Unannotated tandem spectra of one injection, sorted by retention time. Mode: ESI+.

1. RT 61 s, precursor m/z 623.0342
269.9317 : 7 | 291.9393 : 10 | 351.9599 : 11 | 393.9765 : 15 | 413.9830 : 13 | 415.9728 : 14 | 455.9865 : 9 | 457.9869 : 16 | 475.9959 : 13 | 476.9988 : 8 | 477.9865 : 45 | 540.0060 : 86 | 558.0159 : 33 | 623.0316 : 100

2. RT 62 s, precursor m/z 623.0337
125.9898 : 8 | 331.9579 : 13 | 351.9649 : 7 | 352.9427 : 9 | 393.9695 : 18 | 413.9792 : 11 | 415.9751 : 13 | 455.9888 : 14 | 475.9954 : 14 | 477.9880 : 29 | 540.0069 : 95 | 541.0042 : 12 | 558.0178 : 35 | 623.0304 : 100

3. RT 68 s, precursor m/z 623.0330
269.9359 : 7 | 289.9395 : 10 | 351.9647 : 10 | 393.9666 : 11 | 413.9720 : 8 | 455.9874 : 15 | 457.9823 : 7 | 475.9927 : 21 | 477.9879 : 33 | 540.0058 : 100 | 541.0039 : 9 | 558.0195 : 32 | 602.0236 : 7 | 623.0325 : 98

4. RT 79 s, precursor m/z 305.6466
70.0606 : 18 | 84.0403 : 36 | 102.0496 : 12 | 110.0680 : 100 | 166.0589 : 10 | 169.1339 : 13 | 170.1367 : 7 | 176.0791 : 8 | 215.1396 : 31 | 221.1035 : 31 | 235.1234 : 9 | 249.1021 : 19 | 250.0826 : 9 | 267.1107 : 14

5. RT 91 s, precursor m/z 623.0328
291.9417 : 15 | 331.9572 : 16 | 351.9617 : 17 | 393.9719 : 28 | 395.9570 : 12 | 413.9746 : 18 | 415.9738 : 22 | 455.9862 : 24 | 475.9932 : 44 | 477.9927 : 47 | 540.0068 : 100 | 541.0071 : 20 | 558.0154 : 40 | 623.0315 : 95

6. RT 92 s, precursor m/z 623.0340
110.0671 : 10 | 289.9439 : 19 | 331.9528 : 18 | 393.9660 : 17 | 413.9748 : 20 | 455.9898 : 25 | 457.9933 : 11 | 475.9944 : 31 | 477.9895 : 45 | 540.0076 : 100 | 541.0058 : 14 | 558.0173 : 40 | 559.0153 : 12 | 623.0331 : 100

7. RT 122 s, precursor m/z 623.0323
292.9236 : 11 | 331.9529 : 9 | 351.9613 : 10 | 353.9564 : 9 | 393.9726 : 17 | 413.9771 : 15 | 415.9695 : 12 | 455.9822 : 11 | 476.0001 : 20 | 477.9942 : 31 | 540.0084 : 100 | 541.0187 : 9 | 558.0217 : 41 | 623.0352 : 62

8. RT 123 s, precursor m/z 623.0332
289.9386 : 10 | 331.9481 : 9 | 351.9607 : 12 | 393.9700 : 22 | 413.9776 : 14 | 415.9751 : 22 | 455.9871 : 23 | 457.9826 : 8 | 475.9990 : 20 | 477.9900 : 55 | 540.0078 : 97 | 541.0179 : 18 | 558.0139 : 36 | 623.0318 : 100

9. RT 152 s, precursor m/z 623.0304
291.9390 : 10 | 331.9509 : 11 | 393.9693 : 15 | 413.9823 : 8 | 415.9729 : 17 | 455.9862 : 13 | 457.9857 : 10 | 475.9954 : 18 | 477.9899 : 44 | 478.9969 : 10 | 540.0060 : 100 | 541.0104 : 12 | 558.0205 : 30 | 623.0306 : 75

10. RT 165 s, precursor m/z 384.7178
70.0602 : 88 | 84.0402 : 30 | 84.0768 : 23 | 102.0517 : 39 | 129.1003 : 27 | 147.1103 : 29 | 155.0814 : 47 | 173.0907 : 35 | 183.1478 : 53 | 211.1443 : 42 | 226.1557 : 21 | 244.1655 : 100 | 325.1877 : 29 | 358.2072 : 19

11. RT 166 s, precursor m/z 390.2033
70.0594 : 28 | 84.0402 : 19 | 84.0764 : 22 | 86.0923 : 37 | 102.0504 : 33 | 110.0680 : 100 | 129.0991 : 27 | 130.0831 : 14 | 147.1101 : 19 | 213.0868 : 12 | 234.1459 : 12 | 235.1187 : 12 | 321.1745 : 15 | 348.1694 : 23

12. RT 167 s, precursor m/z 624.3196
129.1006 : 2 | 157.0991 : 2 | 226.1236 : 2 | 331.9548 : 2 | 393.9699 : 6 | 413.9738 : 3 | 415.9721 : 3 | 455.9868 : 5 | 475.9989 : 5 | 477.9858 : 4 | 540.0066 : 14 | 541.0091 : 2 | 558.0179 : 8 | 622.0288 : 100

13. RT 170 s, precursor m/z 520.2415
70.0600 : 8 | 84.0771 : 35 | 102.0525 : 10 | 103.0527 : 9 | 120.0776 : 100 | 129.0985 : 49 | 130.0830 : 38 | 139.0499 : 7 | 147.1091 : 60 | 167.0797 : 7 | 199.0754 : 12 | 294.1812 : 40 | 295.1871 : 10 | 520.2433 : 50

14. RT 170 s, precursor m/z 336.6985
72.0776 : 18 | 102.0508 : 18 | 120.0653 : 23 | 124.0841 : 26 | 129.0981 : 28 | 180.0724 : 18 | 209.1038 : 20 | 235.1190 : 40 | 253.1287 : 32 | 263.1127 : 34 | 264.0990 : 23 | 281.1243 : 100 | 282.1289 : 18 | 320.1367 : 29

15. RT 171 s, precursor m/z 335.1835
72.0759 : 17 | 84.0761 : 16 | 102.0510 : 15 | 120.0622 : 22 | 124.0840 : 38 | 129.1007 : 20 | 180.0748 : 19 | 235.1185 : 25 | 253.1326 : 17 | 263.1150 : 48 | 264.1012 : 25 | 281.1253 : 100 | 282.1290 : 16 | 320.1353 : 18

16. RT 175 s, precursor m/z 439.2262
70.0601 : 44 | 72.0761 : 29 | 110.0680 : 100 | 143.1157 : 30 | 171.1104 : 11 | 199.1074 : 23 | 215.1382 : 47 | 221.1030 : 22 | 227.1019 : 25 | 249.0999 : 9 | 267.1097 : 13 | 354.1730 : 20 | 356.1458 : 22 | 396.1477 : 20

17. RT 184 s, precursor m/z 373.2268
70.0603 : 6 | 84.0765 : 44 | 86.0916 : 35 | 88.0341 : 10 | 129.0996 : 100 | 147.1094 : 7 | 156.0996 : 21 | 184.0983 : 6 | 201.1219 : 53 | 225.1607 : 7 | 240.1329 : 22 | 243.1688 : 8 | 258.1473 : 7 | 260.1942 : 16

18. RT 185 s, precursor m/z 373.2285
70.0608 : 7 | 84.0393 : 7 | 84.0764 : 71 | 86.0919 : 41 | 88.0360 : 11 | 110.0679 : 9 | 129.0995 : 100 | 130.1018 : 10 | 132.0972 : 8 | 156.0999 : 18 | 201.1219 : 47 | 202.1295 : 9 | 240.1345 : 25 | 260.1964 : 23

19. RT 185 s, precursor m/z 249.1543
84.0403 : 10 | 84.0765 : 88 | 86.0941 : 18 | 102.0537 : 10 | 110.0209 : 11 | 113.1038 : 13 | 129.0996 : 100 | 130.1000 : 8 | 141.0994 : 14 | 166.0872 : 9 | 201.1213 : 8 | 222.1289 : 10 | 240.1347 : 21 | 241.1230 : 11

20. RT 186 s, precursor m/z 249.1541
84.0406 : 5 | 84.0764 : 100 | 85.0351 : 8 | 85.0798 : 5 | 86.0917 : 24 | 113.1050 : 5 | 129.1003 : 81 | 130.1024 : 10 | 139.0852 : 5 | 141.0971 : 7 | 156.0997 : 5 | 240.1339 : 12 | 241.1194 : 7 | 243.1720 : 5

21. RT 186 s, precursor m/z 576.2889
70.0600 : 14 | 86.0925 : 24 | 110.0688 : 100 | 129.1000 : 15 | 130.0835 : 12 | 147.1102 : 32 | 213.0878 : 17 | 229.1499 : 15 | 234.1472 : 26 | 320.1713 : 22 | 321.1798 : 29 | 348.1667 : 58 | 349.1686 : 11 | 576.2916 : 21

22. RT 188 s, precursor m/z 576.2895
70.0601 : 22 | 84.0763 : 13 | 86.0916 : 16 | 110.0678 : 100 | 129.1002 : 23 | 130.0865 : 11 | 213.0869 : 12 | 229.1552 : 15 | 234.1461 : 15 | 320.1732 : 25 | 321.1766 : 18 | 348.1656 : 39 | 371.1590 : 17 | 576.2886 : 20

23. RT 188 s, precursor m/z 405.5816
70.0603 : 13 | 74.0556 : 7 | 84.0409 : 11 | 84.0774 : 19 | 86.0918 : 16 | 102.0532 : 9 | 110.0675 : 10 | 120.0780 : 26 | 129.1003 : 100 | 130.1037 : 6 | 197.1631 : 11 | 240.1362 : 15 | 251.1078 : 9 | 258.1464 : 8

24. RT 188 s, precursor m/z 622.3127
70.0599 : 21 | 129.1012 : 15 | 187.1053 : 19 | 203.0995 : 87 | 231.0958 : 24 | 330.1277 : 17 | 393.9749 : 19 | 455.9937 : 32 | 475.9968 : 20 | 477.9922 : 40 | 540.0084 : 100 | 541.0103 : 14 | 558.0180 : 31 | 601.3021 : 15

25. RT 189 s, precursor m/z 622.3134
70.0599 : 34 | 86.0921 : 20 | 129.0975 : 19 | 187.1088 : 17 | 203.1024 : 100 | 231.0988 : 24 | 331.9546 : 20 | 413.9777 : 19 | 415.9760 : 24 | 455.9921 : 15 | 475.9977 : 41 | 477.9912 : 51 | 540.0045 : 90 | 558.0189 : 46

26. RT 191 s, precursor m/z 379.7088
70.0605 : 12 | 84.0783 : 12 | 86.0924 : 10 | 110.0659 : 11 | 114.0880 : 12 | 129.0997 : 15 | 130.0857 : 14 | 136.0734 : 100 | 137.0760 : 13 | 147.1103 : 11 | 159.1132 : 44 | 215.1393 : 14 | 235.1444 : 20 | 310.1744 : 11

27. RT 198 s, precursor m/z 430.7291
84.0770 : 9 | 86.0915 : 23 | 110.0678 : 8 | 120.0755 : 8 | 129.0991 : 10 | 141.0999 : 10 | 155.0804 : 7 | 156.0998 : 11 | 183.1141 : 9 | 197.1041 : 9 | 201.1228 : 100 | 202.1256 : 7 | 312.1313 : 9 | 400.1944 : 11

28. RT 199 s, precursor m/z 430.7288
70.0594 : 11 | 86.0925 : 42 | 110.0693 : 9 | 120.0788 : 12 | 129.1008 : 10 | 156.1001 : 18 | 197.0995 : 10 | 201.1225 : 100 | 202.1249 : 10 | 229.1158 : 13 | 312.1295 : 14 | 328.2127 : 9 | 383.1657 : 14 | 400.1932 : 11

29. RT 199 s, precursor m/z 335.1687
70.0602 : 17 | 84.0766 : 33 | 86.0922 : 17 | 107.0452 : 17 | 129.0993 : 30 | 130.0842 : 25 | 136.0736 : 100 | 146.0582 : 25 | 147.1106 : 39 | 169.1324 : 26 | 239.1139 : 36 | 251.1041 : 42 | 278.1551 : 29 | 322.1520 : 17

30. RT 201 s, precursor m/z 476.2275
86.0922 : 41 | 102.0513 : 15 | 120.0770 : 29 | 129.0994 : 15 | 156.1002 : 19 | 159.0752 : 32 | 181.0583 : 15 | 187.0684 : 20 | 201.1218 : 100 | 217.0835 : 32 | 227.0638 : 19 | 229.1185 : 16 | 244.0942 : 16 | 294.1806 : 19

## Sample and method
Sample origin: Homo sapiens
Mass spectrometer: maXis
Preparation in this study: Sputum extracted with ethyl acetate then methanol, diluted in methanol with ampicillin internal standard; Bruker maXis Impact II LC-MS/MS, Kinetex C18 UPLC column, 14 min water-acetonitrile gradient.
Sample: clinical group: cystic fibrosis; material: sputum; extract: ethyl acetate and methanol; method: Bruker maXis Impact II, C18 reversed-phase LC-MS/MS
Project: Longitudinal CF Sputum Samples
